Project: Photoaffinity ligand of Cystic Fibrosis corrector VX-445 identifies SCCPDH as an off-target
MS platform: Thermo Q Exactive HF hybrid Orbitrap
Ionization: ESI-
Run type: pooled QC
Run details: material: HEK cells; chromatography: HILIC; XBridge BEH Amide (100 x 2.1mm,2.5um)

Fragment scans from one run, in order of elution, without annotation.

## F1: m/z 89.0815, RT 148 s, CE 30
strong (>30%): 71.014 87.009

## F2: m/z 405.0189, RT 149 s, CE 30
strong (>30%): 281.001 260.996 225.912 250.968 235.295 55.039 139.116

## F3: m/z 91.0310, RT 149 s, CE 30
strong (>30%): 91.029
weak (<5%): 89.013 73.018 71.014 55.016

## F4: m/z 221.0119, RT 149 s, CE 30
strong (>30%): 221.012 148.991
medium (5-30%): 154.992
weak (<5%): 71.037

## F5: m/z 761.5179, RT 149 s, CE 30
strong (>30%): 674.486 152.995 255.233 256.237
medium (5-30%): 78.959 283.266 284.267 761.513 281.250 391.230 392.230 253.219 282.252 499.320 117.077 327.843 115.072 539.146 193.056

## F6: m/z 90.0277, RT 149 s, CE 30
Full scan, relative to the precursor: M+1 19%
strong (>30%): 90.028
medium (5-30%): 72.017
weak (<5%): 88.012 67.605 73.653

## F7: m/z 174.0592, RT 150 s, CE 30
strong (>30%): 61.988
medium (5-30%): 154.992 88.067 171.911 69.905

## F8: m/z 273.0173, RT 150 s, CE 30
strong (>30%): 232.984 252.988 212.892 169.008 156.814 251.942 159.187 51.992

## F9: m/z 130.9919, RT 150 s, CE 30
strong (>30%): 130.992 84.552 67.600 87.802 55.064 53.347 62.959

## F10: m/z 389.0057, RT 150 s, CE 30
strong (>30%): 262.153 152.171 70.053 94.088

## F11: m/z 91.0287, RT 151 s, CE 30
strong (>30%): 91.029
weak (<5%): 73.018 89.013 71.014 84.886 60.040 79.001

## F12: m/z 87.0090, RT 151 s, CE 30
strong (>30%): 87.009
medium (5-30%): 74.201

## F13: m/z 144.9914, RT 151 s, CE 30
strong (>30%): 87.008 126.106 52.929 100.001

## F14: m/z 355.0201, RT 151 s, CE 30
strong (>30%): 231.005 164.937 149.051 120.905

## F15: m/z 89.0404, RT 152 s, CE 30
strong (>30%): 71.014 87.009

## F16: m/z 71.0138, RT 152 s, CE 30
strong (>30%): 71.014

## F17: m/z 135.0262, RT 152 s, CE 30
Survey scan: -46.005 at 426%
strong (>30%): 115.020
medium (5-30%): 94.994
weak (<5%): 64.903

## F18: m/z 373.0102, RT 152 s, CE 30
strong (>30%): 248.996 228.990 186.810 347.768 82.102

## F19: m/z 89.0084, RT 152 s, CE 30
strong (>30%): 71.014 87.009
medium (5-30%): 72.993

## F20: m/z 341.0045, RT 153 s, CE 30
strong (>30%): 236.995 216.990 300.989 159.149

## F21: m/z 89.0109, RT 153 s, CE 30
strong (>30%): 71.014 87.009
medium (5-30%): 72.993

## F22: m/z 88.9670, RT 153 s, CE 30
strong (>30%): 71.014 87.009

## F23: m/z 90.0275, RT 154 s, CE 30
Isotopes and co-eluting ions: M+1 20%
strong (>30%): 90.028
medium (5-30%): 72.017
weak (<5%): 88.012 50.076

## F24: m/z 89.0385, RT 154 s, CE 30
strong (>30%): 71.014 87.009

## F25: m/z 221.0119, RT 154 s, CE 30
strong (>30%): 221.012 148.990
medium (5-30%): 154.992
weak (<5%): 192.991

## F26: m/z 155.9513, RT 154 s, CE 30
strong (>30%): 99.926
medium (5-30%): 89.025 115.920
weak (<5%): 151.964

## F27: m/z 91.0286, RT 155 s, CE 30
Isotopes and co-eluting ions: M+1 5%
strong (>30%): 91.029
weak (<5%): 89.013 83.903 65.885

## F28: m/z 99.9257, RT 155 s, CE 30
strong (>30%): 99.926
medium (5-30%): 93.890 62.789

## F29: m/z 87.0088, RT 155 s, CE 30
strong (>30%): 87.009
medium (5-30%): 67.709 58.458 52.673 71.247 52.297 69.680

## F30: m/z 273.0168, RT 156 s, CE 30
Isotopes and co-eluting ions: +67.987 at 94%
strong (>30%): 252.991 232.984 169.008
medium (5-30%): 230.250 166.993 204.991
